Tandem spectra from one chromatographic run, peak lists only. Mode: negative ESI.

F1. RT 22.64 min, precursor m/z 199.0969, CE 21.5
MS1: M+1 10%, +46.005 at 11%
57.0813 <10.4> 65.9014 <10.3> 71.0733 <37.3> 71.0774 <24.6>
71.0806 <11.5> 96.9243 <16.6> 110.9416 <18.4> 111.0798 <14.1>
133.9342 <9.8> 137.0961 <21.9> 155.0702 <18.7> 155.1067 <94.6>
155.8907 <10.6> 156.8940 <51.6> 166.8906 <25.0> 199.0972 <100.0>

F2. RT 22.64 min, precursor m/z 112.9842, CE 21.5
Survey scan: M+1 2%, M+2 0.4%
59.0488 <1.3> 68.9942 <100.0> 112.9842 <9.6>

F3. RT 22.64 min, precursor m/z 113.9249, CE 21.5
56.0052 <1.7> 57.0328 <2.1> 59.0486 <2.8> 68.9942 <100.0>
69.9976 <85.4> 70.0282 <2.5> 70.0720 <17.7> 97.9299 <10.9>
113.9249 <93.1>

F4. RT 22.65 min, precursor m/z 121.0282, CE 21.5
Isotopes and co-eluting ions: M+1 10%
55.1416 <1.9> 70.7075 <12.8> 87.4222 <1.7> 94.0285 <5.4>
107.3854 <1.9> 116.4737 <2.2> 121.0282 <100.0>

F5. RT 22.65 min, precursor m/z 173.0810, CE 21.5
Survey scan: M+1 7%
59.0123 <5.2> 99.9241 <2.8> 111.0801 <54.5> 115.9189 <5.2>
116.9272 <3.2> 127.1127 <2.1> 129.0545 <3.3> 129.0909 <4.8>
129.8774 <3.1> 134.9337 <1.7> 145.0346 <2.2> 155.0699 <2.5>
173.0809 <100.0>

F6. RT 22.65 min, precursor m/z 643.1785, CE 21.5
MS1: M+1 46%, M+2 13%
53.0500 <3.9> 54.9687 <3.9> 95.0912 <4.6> 100.9321 <19.5>
115.9193 <53.3> 119.1293 <4.3> 133.9457 <4.1> 158.9743 <100.0>

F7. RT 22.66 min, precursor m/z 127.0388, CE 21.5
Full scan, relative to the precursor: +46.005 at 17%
55.0173 <21.1> 83.0487 <100.0> 127.0386 <41.1>

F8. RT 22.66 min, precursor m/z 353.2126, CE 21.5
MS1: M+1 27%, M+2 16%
67.0941 <2.3> 71.0697 <4.0> 71.0757 <7.4> 71.0791 <4.9>
97.8523 <2.4> 111.1224 <2.2> 161.9744 <2.4> 162.9012 <2.4>
184.8638 <2.3> 299.8890 <2.6> 323.1287 <2.3> 353.2120 <100.0>

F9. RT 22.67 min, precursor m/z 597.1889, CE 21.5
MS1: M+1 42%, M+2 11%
100.9322 <20.4> 112.9840 <14.5> 115.9193 <46.8> 158.9745 <100.0>
181.9136 <2.9>

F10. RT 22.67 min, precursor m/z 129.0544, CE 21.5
85.0279 <100.0> 93.8643 <12.8> 99.9243 <29.7> 101.0229 <43.5>
129.0542 <28.4>

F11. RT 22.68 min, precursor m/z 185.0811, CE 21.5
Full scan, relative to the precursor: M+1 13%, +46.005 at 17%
59.0120 <5.5> 113.0957 <6.0> 123.0800 <13.7> 125.0959 <36.1>
140.8987 <52.6> 141.0908 <100.0> 156.8938 <75.7> 167.0690 <8.1>
185.0812 <80.8>

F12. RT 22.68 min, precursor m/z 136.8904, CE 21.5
70.8957 <11.0> 70.8999 <5.0> 93.0331 <31.6> 131.0063 <3.2>
136.8905 <100.0>

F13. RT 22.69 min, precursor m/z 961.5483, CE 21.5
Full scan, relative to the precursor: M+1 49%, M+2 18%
71.0684 <12.2> 71.0749 <28.4> 71.0784 <15.8> 185.0975 <7.6>
270.9674 <8.4> 330.3015 <8.2> 528.9471 <7.5> 535.2098 <15.0>
550.3805 <10.1> 551.2924 <11.5> 579.1997 <44.4> 607.3104 <9.7>
609.3248 <36.0> 625.3199 <15.5> 646.1606 <9.5> 653.3110 <100.0>
869.5350 <64.6> 892.3351 <7.7> 961.5456 <23.4>

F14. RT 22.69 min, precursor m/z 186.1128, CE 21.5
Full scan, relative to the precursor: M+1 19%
59.0119 <1.8> 67.0044 <1.4> 91.9854 <1.5> 97.0643 <1.6>
102.0930 <1.5> 125.0958 <60.9> 141.9038 <3.1> 142.0947 <2.4>
142.8973 <9.2> 143.1061 <2.1> 158.8918 <9.3> 169.0854 <2.2>
184.1570 <1.6> 186.1126 <100.0>

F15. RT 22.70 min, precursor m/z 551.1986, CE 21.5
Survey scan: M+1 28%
68.9942 <11.4> 112.9842 <100.0> 117.9938 <1.6> 133.9315 <1.5>
332.2120 <1.6> 376.9169 <1.8> 402.7393 <1.9>

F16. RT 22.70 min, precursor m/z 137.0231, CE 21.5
93.0331 <100.0> 94.0285 <9.4> 108.0201 <13.7> 137.0232 <93.5>

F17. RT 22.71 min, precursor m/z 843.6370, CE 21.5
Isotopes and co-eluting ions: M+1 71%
140.9499 <63.9> 219.0626 <100.0> 219.9448 <63.1> 230.0532 <54.9>
526.8480 <69.0> 677.8228 <54.8> 750.4106 <57.2>

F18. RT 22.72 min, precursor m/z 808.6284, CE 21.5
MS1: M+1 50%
68.9942 <13.7> 71.0698 <1.8> 71.0754 <5.4> 71.0791 <3.1>
99.9029 <1.5> 112.9842 <100.0> 620.5302 <1.6>

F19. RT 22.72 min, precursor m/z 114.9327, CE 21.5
68.9942 <35.1> 69.8869 <19.0> 71.0123 <2.8> 85.0127 <1.5>
97.9297 <9.3> 99.9243 <72.1> 114.9327 <100.0>

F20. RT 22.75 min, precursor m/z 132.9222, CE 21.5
100.9322 <7.0> 115.9193 <100.0> 116.9196 <4.7> 132.9221 <19.9>

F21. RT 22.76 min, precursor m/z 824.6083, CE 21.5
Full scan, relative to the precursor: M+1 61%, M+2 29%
99.9244 <1.0> 100.9322 <15.8> 115.9193 <43.2> 158.9744 <100.0>
277.2174 <1.7>

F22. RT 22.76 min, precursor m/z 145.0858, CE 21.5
83.0488 <4.7> 99.0801 <3.2> 99.9243 <2.9> 100.9321 <48.4>
101.0592 <4.3> 101.9324 <5.1> 115.9193 <100.0> 116.9195 <10.4>
116.9271 <3.4> 145.0857 <4.5>

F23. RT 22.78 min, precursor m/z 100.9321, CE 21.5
99.9243 <34.3> 100.8997 <0.5> 100.9246 <34.1> 100.9321 <100.0>
100.9666 <0.6> 101.0227 <0.9>

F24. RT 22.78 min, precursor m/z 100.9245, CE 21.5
99.9243 <35.0> 100.9027 <0.8> 100.9246 <32.2> 100.9321 <100.0>
100.9651 <0.6> 101.0229 <0.8>

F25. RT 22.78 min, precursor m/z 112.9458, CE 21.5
59.0488 <1.2> 68.9942 <100.0>

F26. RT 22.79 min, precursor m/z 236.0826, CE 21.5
59.0588 <8.3> 87.9239 <7.7> 91.9297 <37.9> 103.9186 <24.5>
107.9252 <12.0> 160.8846 <7.9> 161.8930 <14.4> 174.0089 <25.2>
176.0243 <73.0> 178.0400 <100.0> 190.9276 <9.1> 203.9405 <33.8>
204.9402 <23.0> 236.0831 <27.1>

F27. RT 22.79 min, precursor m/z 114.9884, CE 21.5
68.9942 <28.5> 72.0441 <1.8> 96.0597 <1.5> 97.9299 <13.1>
98.0231 <3.2> 98.0668 <1.6> 99.9243 <100.0> 114.9882 <3.9>

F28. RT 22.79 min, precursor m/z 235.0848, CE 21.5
90.9320 <45.8> 102.9318 <16.5> 103.9186 <20.8> 106.9268 <17.0>
128.9843 <22.9> 145.0158 <58.4> 146.9584 <45.0> 159.8838 <29.6>
160.8916 <15.5> 173.0110 <13.0> 202.9391 <100.0> 203.9401 <18.2>

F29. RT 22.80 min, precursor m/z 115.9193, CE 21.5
99.9243 <11.4> 115.9193 <100.0>

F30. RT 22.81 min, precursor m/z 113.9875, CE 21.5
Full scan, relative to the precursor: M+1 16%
57.0329 <3.0> 59.0486 <3.8> 68.9942 <100.0> 69.9976 <87.9>
97.9299 <14.5> 103.9473 <1.8> 113.9876 <19.0>

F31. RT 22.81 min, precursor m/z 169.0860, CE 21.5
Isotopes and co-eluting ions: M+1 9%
55.0171 <2.4> 71.0121 <3.4> 71.0486 <7.4> 83.0486 <5.0>
97.0640 <3.9> 123.0801 <2.6> 125.0594 <7.0> 125.0958 <100.0>
126.0991 <5.9> 169.0859 <45.9>

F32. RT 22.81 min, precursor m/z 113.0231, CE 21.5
59.0487 <1.7> 68.9942 <100.0>

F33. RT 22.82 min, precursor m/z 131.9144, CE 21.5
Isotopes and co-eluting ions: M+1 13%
99.9246 <5.5> 100.9319 <5.9> 115.9193 <100.0>

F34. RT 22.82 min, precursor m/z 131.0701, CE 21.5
61.0592 <6.8> 63.9954 <7.8> 65.0641 <7.2> 85.0645 <34.2>
87.0436 <64.2> 98.9371 <7.0> 99.9242 <24.0> 111.9813 <6.3>
113.0227 <7.5> 113.9248 <100.0> 119.9024 <7.0> 131.0701 <47.3>

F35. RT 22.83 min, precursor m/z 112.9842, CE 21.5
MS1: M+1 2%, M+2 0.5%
59.0488 <1.5> 68.9942 <100.0> 112.9842 <9.7>

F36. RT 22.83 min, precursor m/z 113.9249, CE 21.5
57.0328 <2.2> 59.0486 <2.9> 68.9942 <75.1> 69.9976 <66.5>
70.0283 <1.7> 97.9298 <12.7> 113.9249 <100.0>

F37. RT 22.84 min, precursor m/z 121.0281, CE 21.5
50.5517 <1.9> 65.5865 <1.8> 70.4245 <2.0> 70.7063 <9.9>
70.7104 <4.7> 86.1657 <2.1> 94.0283 <7.6> 121.0282 <100.0>

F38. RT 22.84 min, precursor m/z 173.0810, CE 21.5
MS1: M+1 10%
59.0123 <4.1> 99.9245 <3.9> 111.0436 <2.0> 111.0802 <67.9>
115.0387 <2.6> 115.9193 <5.4> 116.9274 <6.0> 127.1116 <3.4>
129.0541 <2.5> 129.0903 <4.8> 129.8783 <9.2> 145.0858 <1.9>
165.0232 <1.7> 173.0810 <100.0>

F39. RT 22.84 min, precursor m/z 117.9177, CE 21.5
53.9569 <1.3> 99.9243 <100.0> 100.9244 <16.8> 101.9228 <4.4>
107.8636 <1.2> 117.9177 <41.7>

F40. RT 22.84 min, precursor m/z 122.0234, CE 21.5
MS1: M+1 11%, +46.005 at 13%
62.9281 <3.6> 79.9901 <4.3> 94.0283 <37.0> 95.0122 <5.2>
122.0235 <100.0>

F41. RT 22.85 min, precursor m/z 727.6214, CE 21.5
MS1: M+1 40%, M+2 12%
52.9019 <1.4> 61.9868 <100.0> 133.0886 <1.6> 145.8982 <1.7>
173.1622 <1.7> 437.7842 <1.9> 599.4146 <1.7>

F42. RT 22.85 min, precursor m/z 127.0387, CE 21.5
71.0122 <24.7> 71.0650 <23.5> 71.0717 <88.7> 71.0758 <51.6>
71.0789 <30.7> 83.0487 <100.0> 119.0174 <20.0> 127.0388 <67.7>

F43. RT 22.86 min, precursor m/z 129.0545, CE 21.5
84.9965 <14.1> 85.0279 <100.0> 99.9243 <45.3> 101.0229 <27.2>
129.0544 <49.2>

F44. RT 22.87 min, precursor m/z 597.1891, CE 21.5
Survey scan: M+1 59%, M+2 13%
100.9323 <18.1> 112.9842 <15.9> 115.9194 <42.0> 158.9745 <100.0>
163.9903 <3.2> 288.8482 <3.8> 301.2074 <3.3> 406.8582 <3.6>
482.8985 <4.1>

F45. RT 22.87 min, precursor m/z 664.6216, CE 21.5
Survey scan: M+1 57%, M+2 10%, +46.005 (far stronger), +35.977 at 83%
253.2167 <0.7> 265.2172 <9.8> 314.2695 <1.0> 366.3721 <1.8>
367.3578 <11.5> 392.3897 <1.1> 408.3846 <0.8> 410.4004 <14.0>
422.3413 <0.7> 422.4003 <16.9> 628.6036 <3.4> 632.5990 <2.7>
646.6129 <2.9> 664.6250 <100.0>

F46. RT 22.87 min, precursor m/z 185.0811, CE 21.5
56.9021 <4.2> 59.0123 <5.0> 123.0801 <17.8> 125.0961 <23.9>
138.8892 <10.0> 140.8987 <55.8> 141.0540 <6.5> 141.0909 <100.0>
141.9034 <8.2> 155.0718 <5.3> 156.8938 <90.7> 167.0712 <5.6>
185.0812 <75.5>

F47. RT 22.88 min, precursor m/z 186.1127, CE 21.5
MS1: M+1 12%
71.9718 <1.6> 97.9134 <1.7> 115.0387 <2.1> 125.0959 <68.2>
136.9461 <1.5> 139.8884 <2.7> 141.9040 <2.1> 142.0942 <3.4>
142.8972 <8.9> 143.0701 <2.1> 143.1070 <2.1> 158.8918 <12.9>
186.1127 <100.0>

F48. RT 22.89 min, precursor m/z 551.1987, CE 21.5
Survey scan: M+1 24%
68.9942 <9.4> 70.8964 <7.7> 112.9842 <100.0> 117.1298 <2.1>
173.0684 <1.9> 239.7247 <2.0> 367.0066 <1.8>

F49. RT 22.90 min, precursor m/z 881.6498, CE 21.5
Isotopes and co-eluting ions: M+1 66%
91.8648 <74.8> 98.0911 <84.6> 386.3863 <78.2> 607.0854 <100.0>
624.0386 <92.7> 804.7206 <85.9>

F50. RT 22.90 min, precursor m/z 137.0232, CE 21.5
93.0331 <89.8> 108.0200 <8.1> 129.0760 <7.3> 137.0232 <100.0>

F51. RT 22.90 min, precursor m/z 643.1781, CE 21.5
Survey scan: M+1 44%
71.0707 <9.4> 71.0759 <18.2> 71.0793 <8.9> 72.0115 <4.7>
73.0491 <4.6> 100.9322 <18.6> 115.9194 <43.6> 158.9744 <100.0>
187.8015 <5.3> 303.3503 <5.0> 317.1806 <5.7> 424.1922 <6.1>
622.6911 <6.2>

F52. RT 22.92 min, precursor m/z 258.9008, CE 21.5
73.8778 <2.1> 74.0216 <1.8> 99.9245 <3.9> 112.9846 <2.9>
116.9224 <1.6> 164.8881 <3.9> 200.8581 <100.0>

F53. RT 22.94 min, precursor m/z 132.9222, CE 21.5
100.9322 <6.6> 115.9193 <100.0> 116.9196 <4.2> 116.9269 <1.0>
132.9221 <17.3>

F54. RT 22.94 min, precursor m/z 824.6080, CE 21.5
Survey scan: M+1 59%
100.9321 <16.7> 115.9193 <40.0> 156.9809 <1.2> 158.9744 <100.0>
222.1483 <1.0> 454.3529 <1.2> 494.2792 <1.2> 531.7830 <1.3>
714.4006 <1.2> 752.9062 <1.3> 754.4525 <1.4>

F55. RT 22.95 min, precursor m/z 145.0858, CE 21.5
83.0488 <5.2> 99.0801 <3.1> 99.9242 <4.0> 100.9321 <48.4>
101.0594 <5.4> 101.9322 <4.0> 115.9193 <100.0> 116.9193 <10.1>
116.9273 <5.0> 132.9219 <1.6> 145.0854 <5.9>

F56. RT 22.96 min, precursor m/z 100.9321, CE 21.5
99.9243 <35.4> 100.8977 <0.8> 100.9246 <33.3> 100.9321 <100.0>
100.9635 <0.7>

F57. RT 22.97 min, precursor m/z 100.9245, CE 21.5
99.9243 <34.2> 100.9016 <0.7> 100.9246 <33.8> 100.9321 <100.0>
100.9662 <0.9> 101.0229 <0.8>

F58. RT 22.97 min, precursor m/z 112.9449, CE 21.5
59.0486 <1.5> 68.9942 <100.0>

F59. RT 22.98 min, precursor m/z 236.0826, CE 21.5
69.9539 <75.1> 79.0030 <7.0> 91.9298 <27.2> 103.9187 <19.8>
107.9250 <8.6> 110.8751 <6.9> 145.9297 <8.9> 160.8856 <11.6>
174.0085 <25.8> 176.0243 <86.9> 178.0399 <100.0> 190.9279 <7.8>
203.9405 <24.2> 204.9389 <24.9> 214.1707 <7.5> 236.0840 <24.2>

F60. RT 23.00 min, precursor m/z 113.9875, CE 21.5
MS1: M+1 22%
50.9494 <1.6> 57.0328 <1.8> 59.0487 <3.7> 68.0127 <1.5>
68.9942 <100.0> 69.9976 <90.6> 97.9299 <20.0> 113.9876 <16.8>

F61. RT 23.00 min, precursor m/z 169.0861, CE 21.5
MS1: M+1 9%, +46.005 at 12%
71.0485 <9.6> 83.0490 <2.5> 97.0643 <6.3> 123.0803 <3.4>
125.0591 <7.3> 125.0958 <100.0> 126.0993 <3.7> 137.1215 <2.2>
141.0905 <4.2> 169.0861 <39.7>

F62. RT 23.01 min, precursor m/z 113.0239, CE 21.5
59.0488 <1.3> 68.9942 <100.0>

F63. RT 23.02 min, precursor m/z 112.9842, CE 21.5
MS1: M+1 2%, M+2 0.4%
59.0488 <1.4> 68.9942 <100.0> 112.9842 <9.3>

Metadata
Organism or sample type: Solanum lycopersicum
Instrument: Thermo Q Exactive Plus Orbitrap
Run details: extract: isopropanol/chloroform/methanol lipid extraction; method: C30 reversed phase, negative mode; material: roots; treatment: control (no waterlogging); strain: Moneymaker
Study: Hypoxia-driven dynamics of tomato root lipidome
